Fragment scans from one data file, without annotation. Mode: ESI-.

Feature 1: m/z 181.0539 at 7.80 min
# m/z (Th)	Abundance
96.960	46
181.054	100

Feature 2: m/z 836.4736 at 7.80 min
# m/z (Th)	Abundance
369.174	100

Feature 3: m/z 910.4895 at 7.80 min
# m/z (Th)	Abundance
369.174	100

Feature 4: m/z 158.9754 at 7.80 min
# m/z (Th)	Abundance
100.934	100
115.921	6
158.976	8

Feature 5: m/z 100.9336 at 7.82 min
# m/z (Th)	Abundance
99.926	1
100.934	100

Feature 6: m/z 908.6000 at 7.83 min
# m/z (Th)	Abundance
277.217	28
391.285	100
502.294	35
908.602	4

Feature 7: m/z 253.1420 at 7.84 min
# m/z (Th)	Abundance
59.014	17
171.139	100
253.142	21

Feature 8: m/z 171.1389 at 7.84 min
# m/z (Th)	Abundance
171.139	100

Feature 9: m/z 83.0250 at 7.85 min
# m/z (Th)	Abundance
68.002	1
83.025	100

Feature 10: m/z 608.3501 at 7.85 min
# m/z (Th)	Abundance
113.024	4
139.017	3
301.217	4
354.431	3
355.955	3
432.312	34
521.372	3
526.291	3
608.343	100

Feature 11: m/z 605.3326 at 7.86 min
# m/z (Th)	Abundance
85.029	6
95.065	3
113.024	5
154.846	4
196.014	4
284.690	3
348.804	3
440.891	4
605.332	100

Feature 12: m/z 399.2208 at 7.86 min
# m/z (Th)	Abundance
96.960	2
399.221	100

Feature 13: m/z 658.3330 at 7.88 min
# m/z (Th)	Abundance
59.014	45
116.929	10
116.973	7
141.017	100
142.870	5
178.136	4
191.931	5
277.217	6
349.863	4
375.756	4
502.293	6
553.545	5
570.333	5

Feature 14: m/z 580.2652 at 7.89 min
# m/z (Th)	Abundance
61.988	45
78.948	15
112.985	21
185.040	18
199.026	17
233.014	18
301.217	70
358.993	38
377.004	20
498.264	100

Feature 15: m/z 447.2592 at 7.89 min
# m/z (Th)	Abundance
75.009	4
113.025	5
118.969	4
225.008	100
243.018	5
271.228	6
403.285	3
447.261	41

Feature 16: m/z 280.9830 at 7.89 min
# m/z (Th)	Abundance
59.014	2
88.984	1
96.960	4
100.934	3
116.973	37
118.993	1
130.993	3
178.926	3
180.891	2
198.932	8
200.248	1
201.092	2
221.068	5
240.989	4
260.980	2
260.996	8
280.983	100

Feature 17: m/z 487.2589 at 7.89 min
# m/z (Th)	Abundance
70.963	2
71.011	1
116.973	10
121.878	2
158.819	1
158.961	2
212.054	1
240.964	5
283.051	1
302.985	3
322.967	2
322.992	5
342.999	2
363.005	2
409.206	2
411.290	3
429.301	20
487.259	100

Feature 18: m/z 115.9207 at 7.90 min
# m/z (Th)	Abundance
99.926	4
115.921	100

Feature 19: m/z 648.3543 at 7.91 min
# m/z (Th)	Abundance
96.960	5
181.054	100

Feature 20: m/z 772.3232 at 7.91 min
# m/z (Th)	Abundance
59.014	16
86.062	6
132.854	6
141.017	100
165.896	6
183.228	6
217.157	7
223.020	11
229.158	6
279.233	9
302.053	7
305.023	12
310.045	6
357.106	7

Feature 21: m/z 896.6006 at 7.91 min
# m/z (Th)	Abundance
224.069	8
227.202	63
411.291	8
429.301	100
452.278	82

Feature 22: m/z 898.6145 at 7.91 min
# m/z (Th)	Abundance
66.958	18
116.929	86
116.972	88
162.042	20
227.202	50
283.092	21
376.025	21
431.316	73
452.278	100
539.870	22
760.481	19

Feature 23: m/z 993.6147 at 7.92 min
# m/z (Th)	Abundance
224.069	6
227.202	61
452.278	100
526.314	14

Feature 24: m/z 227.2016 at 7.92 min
# m/z (Th)	Abundance
210.973	1
227.202	100

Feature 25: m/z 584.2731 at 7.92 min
# m/z (Th)	Abundance
62.037	5
114.136	4
116.929	100
116.973	66
227.203	6
276.923	4
277.217	5
316.950	4
390.747	4
449.434	5
452.279	6
562.427	5

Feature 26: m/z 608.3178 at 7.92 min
# m/z (Th)	Abundance
59.014	63
141.017	100
227.202	4

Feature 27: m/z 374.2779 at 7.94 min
# m/z (Th)	Abundance
167.049	3
184.986	3
188.046	3
220.765	3
225.008	7
226.008	4
316.014	4
334.884	3
342.682	3
357.014	4
358.014	29
374.278	100

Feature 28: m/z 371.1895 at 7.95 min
# m/z (Th)	Abundance
223.028	1
371.190	100

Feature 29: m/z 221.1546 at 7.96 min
# m/z (Th)	Abundance
59.014	1
177.165	1
221.155	100

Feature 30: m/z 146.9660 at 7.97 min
# m/z (Th)	Abundance
61.988	100
89.025	4
146.966	9

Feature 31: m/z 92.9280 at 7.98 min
# m/z (Th)	Abundance
59.993	1
89.996	1
92.928	100

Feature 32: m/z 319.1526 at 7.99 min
# m/z (Th)	Abundance
59.014	15
78.959	3
96.970	8
118.993	6
193.160	11
219.139	5
237.150	100
257.228	5
278.986	12
279.005	3
298.993	11
301.217	8
319.153	18

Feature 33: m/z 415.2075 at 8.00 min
# m/z (Th)	Abundance
159.001	16
185.210	17
193.944	16
253.280	16
328.983	17
330.312	15
333.205	100
356.185	15

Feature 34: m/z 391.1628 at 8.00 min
# m/z (Th)	Abundance
59.014	19
86.047	10
94.043	10
96.960	10
195.067	31
233.118	22
239.128	11
240.154	10
263.129	14
266.986	32
286.993	33
289.145	10
295.118	12
302.853	10
330.980	19
333.205	100
350.985	22
380.672	10

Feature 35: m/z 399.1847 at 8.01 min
# m/z (Th)	Abundance
84.907	1
96.960	2
106.952	1
310.306	1
318.979	1
337.274	1
338.986	2
358.994	3
378.981	2
392.304	1
399.185	100

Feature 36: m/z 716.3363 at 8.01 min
# m/z (Th)	Abundance
59.014	24
78.959	11
98.866	5
108.883	5
120.047	5
141.017	100
168.044	10
184.084	4
211.106	5
223.020	8
246.914	5
279.233	7
468.088	5
575.294	6
680.854	5
690.578	5

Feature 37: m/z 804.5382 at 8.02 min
# m/z (Th)	Abundance
249.222	8
293.212	12
311.223	100

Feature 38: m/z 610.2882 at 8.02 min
# m/z (Th)	Abundance
58.890	4
74.007	5
116.929	100
116.973	66
162.089	4
303.233	15
434.287	7
528.309	6

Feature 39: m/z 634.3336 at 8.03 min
# m/z (Th)	Abundance
59.014	75
141.017	100
253.217	7

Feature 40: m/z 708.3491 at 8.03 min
# m/z (Th)	Abundance
59.014	63
83.025	4
141.017	100
552.309	3
618.617	4

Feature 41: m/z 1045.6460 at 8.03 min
# m/z (Th)	Abundance
59.014	7
224.069	8
253.217	100
478.294	97
552.330	11

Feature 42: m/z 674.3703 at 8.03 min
# m/z (Th)	Abundance
96.960	9
181.054	100

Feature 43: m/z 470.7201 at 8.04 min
# m/z (Th)	Abundance
96.960	4
224.062	100
470.721	7

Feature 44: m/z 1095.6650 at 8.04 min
# m/z (Th)	Abundance
59.014	5
224.069	8
242.080	6
253.217	61
259.243	6
303.233	59
327.234	8
478.294	100
528.309	95
552.308	28
602.348	12

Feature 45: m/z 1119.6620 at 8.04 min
# m/z (Th)	Abundance
59.014	7
168.043	5
224.069	20
229.197	3
242.080	6
253.217	74
283.243	17
327.233	37
478.294	79
552.309	100
626.347	7
1012.623	3

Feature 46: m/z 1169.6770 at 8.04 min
# m/z (Th)	Abundance
90.957	5
224.069	10
226.889	5
259.910	6
269.337	5
283.243	7
303.232	51
327.232	19
516.350	5
528.309	62
552.308	100
602.344	7
899.148	6

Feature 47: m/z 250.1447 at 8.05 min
# m/z (Th)	Abundance
250.145	100

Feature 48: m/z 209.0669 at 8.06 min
# m/z (Th)	Abundance
96.960	3
149.010	100
167.020	13
209.067	16

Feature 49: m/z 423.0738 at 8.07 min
# m/z (Th)	Abundance
124.103	36
127.981	41
132.827	36
150.994	37
278.987	43
298.993	67
318.998	47
342.984	46
379.323	43
402.980	100

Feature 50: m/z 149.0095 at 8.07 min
# m/z (Th)	Abundance
74.991	2
149.010	100

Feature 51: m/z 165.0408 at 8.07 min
# m/z (Th)	Abundance
74.991	5
149.010	100
165.041	91

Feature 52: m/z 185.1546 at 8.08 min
# m/z (Th)	Abundance
103.040	1
185.155	100

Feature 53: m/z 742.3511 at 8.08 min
# m/z (Th)	Abundance
55.970	3
59.014	22
77.969	4
107.011	4
108.964	4
141.017	100
211.160	3
223.020	10
255.232	10
279.233	43
470.722	5
504.311	6

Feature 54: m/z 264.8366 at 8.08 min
# m/z (Th)	Abundance
59.014	1
74.025	2
78.959	3
96.960	4
165.129	1
221.191	2
223.207	1
224.062	17
244.984	1
264.837	100

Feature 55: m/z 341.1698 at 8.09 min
# m/z (Th)	Abundance
75.009	15
85.030	16
107.852	5
113.024	6
128.844	5
149.098	6
158.096	5
161.200	4
179.072	5
251.239	4
297.244	7
307.159	5
311.122	4
341.171	100

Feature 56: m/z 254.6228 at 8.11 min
# m/z (Th)	Abundance
74.025	100
96.960	23

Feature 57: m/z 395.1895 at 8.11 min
# m/z (Th)	Abundance
96.960	18
395.190	100

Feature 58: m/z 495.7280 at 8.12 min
# m/z (Th)	Abundance
96.960	4
224.062	100
351.163	5
495.728	6

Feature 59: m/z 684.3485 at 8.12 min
# m/z (Th)	Abundance
59.014	45
141.017	100
528.309	4

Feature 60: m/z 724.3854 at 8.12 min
# m/z (Th)	Abundance
96.960	6
181.054	100

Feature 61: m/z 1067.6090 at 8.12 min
# m/z (Th)	Abundance
196.038	13
214.048	5
283.243	15
327.233	35
524.278	100

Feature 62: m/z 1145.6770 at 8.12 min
# m/z (Th)	Abundance
59.014	4
224.069	11
242.080	4
259.243	5
303.233	77
528.310	100
602.346	8

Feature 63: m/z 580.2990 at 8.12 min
# m/z (Th)	Abundance
59.014	4
78.959	3
168.043	4
224.069	18
242.080	5
259.243	7
279.233	8
280.236	9
281.239	11
303.233	100
304.237	6
305.240	8
506.315	11
528.310	85
530.315	15

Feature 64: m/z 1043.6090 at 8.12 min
# m/z (Th)	Abundance
196.038	14
214.048	3
283.243	20
303.233	29
327.233	47
500.279	14
524.278	100

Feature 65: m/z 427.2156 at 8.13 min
# m/z (Th)	Abundance
96.960	2
427.216	100

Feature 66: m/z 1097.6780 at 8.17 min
# m/z (Th)	Abundance
56.035	5
59.014	3
224.069	6
279.233	59
504.310	100
578.346	9

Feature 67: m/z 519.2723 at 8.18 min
# m/z (Th)	Abundance
59.014	100
99.114	3
122.986	12
196.035	3
242.221	4
279.233	60
375.005	4
467.298	10
519.274	46

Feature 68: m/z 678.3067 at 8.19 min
# m/z (Th)	Abundance
100.934	97
115.921	6
120.085	5
158.976	100
332.373	6
392.831	5
410.370	6

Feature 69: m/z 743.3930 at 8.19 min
# m/z (Th)	Abundance
224.062	100
351.164	3
483.728	19
484.230	6

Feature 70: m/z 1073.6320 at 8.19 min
# m/z (Th)	Abundance
56.035	5
224.069	8
279.233	92
504.309	100
554.300	9

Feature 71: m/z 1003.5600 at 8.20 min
# m/z (Th)	Abundance
224.062	100
225.061	6
351.165	4
483.728	36
484.230	28
484.730	7
743.394	7
743.894	14
744.398	5

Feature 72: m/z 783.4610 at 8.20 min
# m/z (Th)	Abundance
74.025	18
96.960	14
264.130	88
279.233	83
280.236	12
285.916	11
453.230	21
504.309	87
505.314	31
519.328	9
523.294	72
523.796	70
524.297	24
542.279	100
543.282	51
672.343	10

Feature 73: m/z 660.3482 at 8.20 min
# m/z (Th)	Abundance
59.014	57
78.959	3
116.929	5
141.017	100
168.043	4
279.233	6
504.308	3

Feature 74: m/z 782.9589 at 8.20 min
# m/z (Th)	Abundance
74.025	26
96.960	24
102.094	6
130.902	5
201.235	6
264.130	38
279.233	60
453.232	26
504.309	51
505.312	9
523.295	61
523.797	25
542.279	100
543.281	19
668.918	7
718.501	6
782.957	12
